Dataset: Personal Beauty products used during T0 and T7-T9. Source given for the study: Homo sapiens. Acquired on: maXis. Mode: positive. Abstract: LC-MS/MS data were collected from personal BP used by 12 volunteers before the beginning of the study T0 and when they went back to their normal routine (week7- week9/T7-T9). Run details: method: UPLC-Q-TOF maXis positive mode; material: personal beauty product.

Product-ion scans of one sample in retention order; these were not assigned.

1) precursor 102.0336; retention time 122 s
m/z 80.021 46% / 88.022 100% / 97.029 38%.

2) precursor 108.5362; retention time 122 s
m/z 87.003 17% / 96.555 15% / 98.109 5% / 98.410 15% / 98.442 22% / 98.512 100% / 98.680 5% / 99.294 9%.

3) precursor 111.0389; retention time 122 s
m/z 88.023 51% / 90.005 44% / 90.949 35% / 96.010 57% / 96.982 31% / 97.028 46% / 99.012 100% / 99.072 13% / 99.100 12%.

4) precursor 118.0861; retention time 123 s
m/z 88.308 54% / 107.516 50% / 118.083 100%.

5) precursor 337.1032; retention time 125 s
m/z 89.066 24% / 95.082 19% / 118.991 16% / 133.091 6% / 179.956 21% / 209.957 16% / 273.117 9% / 303.749 17% / 313.278 19% / 318.100 18% / 320.291 13% / 321.167 21% / 326.932 20% / 337.103 100%.

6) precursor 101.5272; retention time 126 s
m/z 79.018 100% / 88.022 84% / 88.082 10% / 96.948 34% / 97.029 43% / 99.982 9%.

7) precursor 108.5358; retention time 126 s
m/z 89.506 13% / 97.515 25% / 98.513 100% / 98.598 11% / 98.783 3% / 100.965 7%.

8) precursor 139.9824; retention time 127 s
m/z 82.042 27% / 102.982 29% / 116.020 42% / 116.966 35% / 120.982 53% / 123.042 55% / 139.981 100%.

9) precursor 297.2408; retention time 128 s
m/z 109.100 28% / 129.151 52% / 135.124 47% / 152.822 4% / 162.986 43% / 226.999 39% / 238.901 47% / 247.126 13% / 256.266 38% / 257.894 38% / 257.917 21% / 264.138 38% / 274.891 31% / 275.254 17% / 276.261 31% / 280.943 20% / 297.239 100%.

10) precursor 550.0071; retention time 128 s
m/z 117.994 38% / 248.945 40% / 320.925 62% / 321.933 40% / 338.090 56% / 342.347 13% / 345.089 52% / 348.202 22% / 355.079 48% / 360.026 31% / 394.834 23% / 469.066 23% / 480.183 5% / 506.968 35% / 526.014 62% / 526.990 100% / 527.497 50% / 540.507 50%.

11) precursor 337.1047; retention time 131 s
m/z 88.045 32% / 96.897 25% / 219.055 10% / 226.110 14% / 291.123 17% / 314.144 14% / 317.671 33% / 319.289 8% / 335.197 17% / 337.102 100%.

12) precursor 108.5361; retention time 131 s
m/z 80.997 30% / 87.003 58% / 87.425 18% / 88.508 51% / 90.101 17% / 98.512 100% / 99.379 10% / 100.575 20% / 103.232 5%.

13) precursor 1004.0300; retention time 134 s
m/z 80.947 22% / 186.121 31% / 382.878 22% / 502.992 9% / 530.044 24% / 601.904 23% / 666.804 34% / 684.367 18% / 726.572 14% / 733.065 28% / 748.882 22% / 758.931 19% / 767.912 18% / 785.848 17% / 813.630 35% / 814.487 26% / 838.484 25% / 893.373 15% / 917.004 27% / 917.612 22% / 934.369 31% / 939.127 10% / 943.999 100% / 944.995 51% / 945.125 14% / 947.651 19% / 950.076 12% / 959.099 10% / 1001.685 8%.

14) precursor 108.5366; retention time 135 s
m/z 86.007 57% / 87.004 100% / 90.947 58% / 96.008 70% / 98.015 79%.

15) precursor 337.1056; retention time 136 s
m/z 85.075 24% / 134.949 3% / 150.936 27% / 151.034 21% / 173.883 23% / 205.099 23% / 236.083 18% / 238.091 20% / 238.263 23% / 247.114 17% / 248.895 17% / 261.023 28% / 276.152 19% / 279.120 34% / 280.107 42% / 314.138 20% / 315.118 19% / 320.323 24% / 321.132 45% / 321.178 24% / 322.123 20% / 337.103 100%.

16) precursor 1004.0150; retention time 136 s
m/z 154.096 29% / 157.086 33% / 252.894 27% / 485.136 33% / 534.042 19% / 541.700 37% / 555.726 4% / 643.152 30% / 652.248 20% / 657.371 25% / 677.964 10% / 709.059 18% / 709.695 36% / 717.245 18% / 740.322 4% / 847.517 29% / 892.191 4% / 922.756 22% / 943.998 100% / 944.996 36% / 946.054 27% / 946.427 14%.

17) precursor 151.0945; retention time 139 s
m/z 90.905 30% / 116.981 55% / 118.102 5% / 135.100 100% / 136.844 9% / 151.097 50%.

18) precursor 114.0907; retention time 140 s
m/z 97.068 29% / 114.090 100%.

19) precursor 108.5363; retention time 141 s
m/z 78.000 52% / 87.003 100% / 96.009 47% / 97.027 39% / 105.867 6%.

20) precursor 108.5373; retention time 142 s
m/z 83.053 80% / 87.004 80% / 90.947 66% / 96.011 100%.

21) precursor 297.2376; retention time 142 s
m/z 164.051 37% / 217.129 42% / 235.185 15% / 257.249 41% / 272.927 38% / 282.083 62% / 297.235 100%.

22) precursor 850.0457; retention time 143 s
m/z 236.951 20% / 245.938 18% / 249.909 21% / 319.934 20% / 361.949 16% / 431.942 17% / 451.938 19% / 470.854 16% / 515.218 15% / 520.824 12% / 525.964 17% / 544.953 13% / 551.460 19% / 577.444 19% / 583.081 23% / 595.885 22% / 618.091 8% / 663.399 13% / 677.001 12% / 693.989 14% / 768.798 13% / 783.018 11% / 801.039 15% / 806.607 10% / 807.999 100% / 808.132 16% / 808.528 13% / 808.760 11% / 808.989 10% / 809.071 25% / 815.138 20% / 829.029 17% / 829.836 16% / 832.226 13% / 836.763 14% / 850.044 37%.

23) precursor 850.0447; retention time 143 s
m/z 122.969 13% / 164.956 23% / 216.950 20% / 225.036 24% / 245.933 18% / 246.916 15% / 261.958 16% / 287.970 19% / 326.081 23% / 348.973 20% / 352.805 21% / 383.937 21% / 391.936 19% / 431.959 22% / 435.142 17% / 444.824 32% / 449.950 22% / 468.295 18% / 477.208 16% / 522.764 16% / 557.001 16% / 635.220 24% / 655.970 12% / 675.985 33% / 676.991 13% / 710.987 15% / 736.923 23% / 766.045 12% / 768.032 22% / 795.579 21% / 807.999 100% / 808.108 19% / 808.996 14% / 810.118 15% / 811.329 15% / 850.047 58%.

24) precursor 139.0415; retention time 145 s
m/z 84.961 85% / 97.961 55% / 102.974 54% / 111.069 65% / 116.963 100% / 123.883 54%.

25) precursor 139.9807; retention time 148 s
m/z 95.045 18% / 97.025 32% / 102.966 35% / 116.965 34% / 127.047 16% / 134.976 29% / 139.983 100%.

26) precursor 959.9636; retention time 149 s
m/z 107.963 25% / 344.948 22% / 490.985 20% / 560.718 17% / 632.877 10% / 635.370 20% / 657.381 22% / 684.922 20% / 703.390 24% / 710.531 12% / 717.213 18% / 729.618 23% / 731.896 28% / 758.788 21% / 782.651 18% / 802.665 26% / 811.261 15% / 818.809 11% / 833.270 26% / 899.318 15% / 912.962 17% / 950.467 26% / 957.989 16% / 959.960 100%.

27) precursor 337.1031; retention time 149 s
m/z 107.069 25% / 145.011 43% / 151.090 33% / 236.933 42% / 239.224 43% / 267.037 41% / 291.125 34% / 295.265 43% / 296.075 29% / 314.144 24% / 317.341 14% / 319.178 33% / 319.280 30% / 321.295 42% / 335.229 33% / 337.100 100%.

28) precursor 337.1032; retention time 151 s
m/z 151.107 54% / 232.238 16% / 243.024 18% / 255.102 37% / 282.878 35% / 289.138 27% / 297.243 23% / 309.014 37% / 312.381 40% / 321.227 27% / 326.206 29% / 335.131 45% / 337.105 100%.

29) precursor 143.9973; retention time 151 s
m/z 84.955 80% / 88.022 95% / 122.018 71% / 125.987 62% / 128.022 100%.

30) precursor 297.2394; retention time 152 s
m/z 111.078 69% / 173.050 68% / 218.928 52% / 250.277 94% / 250.937 60% / 257.242 100% / 274.927 90% / 275.250 69% / 279.179 87%.

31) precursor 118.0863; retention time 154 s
m/z 117.976 22% / 117.996 19% / 118.087 100% / 118.333 10% / 118.571 6%.

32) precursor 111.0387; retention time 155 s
m/z 85.924 12% / 87.003 100% / 92.939 32% / 96.007 65% / 99.010 63% / 100.034 60%.

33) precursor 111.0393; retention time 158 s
m/z 87.002 100% / 88.023 54% / 99.012 96% / 100.026 49%.

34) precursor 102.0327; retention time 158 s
m/z 78.974 19% / 79.018 100% / 84.959 75% / 88.022 86% / 97.026 50%.

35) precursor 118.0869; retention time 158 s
m/z 116.964 14% / 118.085 100%.

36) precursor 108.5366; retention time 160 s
m/z 86.007 98% / 87.005 96% / 90.943 100% / 100.096 43%.

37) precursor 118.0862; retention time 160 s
m/z 100.018 3% / 118.088 100%.

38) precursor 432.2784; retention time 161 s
m/z 177.111 45% / 222.143 59% / 235.948 42% / 273.186 41% / 307.154 37% / 316.828 40% / 347.182 48% / 371.224 59% / 415.259 100% / 416.267 37% / 432.275 77%.

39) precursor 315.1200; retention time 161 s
m/z 113.130 30% / 149.062 100% / 150.060 38% / 159.111 37% / 184.178 31% / 205.117 54% / 229.080 9% / 231.962 48% / 291.079 49% / 292.879 57% / 296.226 23% / 306.319 10% / 312.181 30%.

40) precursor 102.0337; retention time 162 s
m/z 79.017 48% / 84.963 25% / 88.022 100% / 97.924 6% / 98.030 72%.
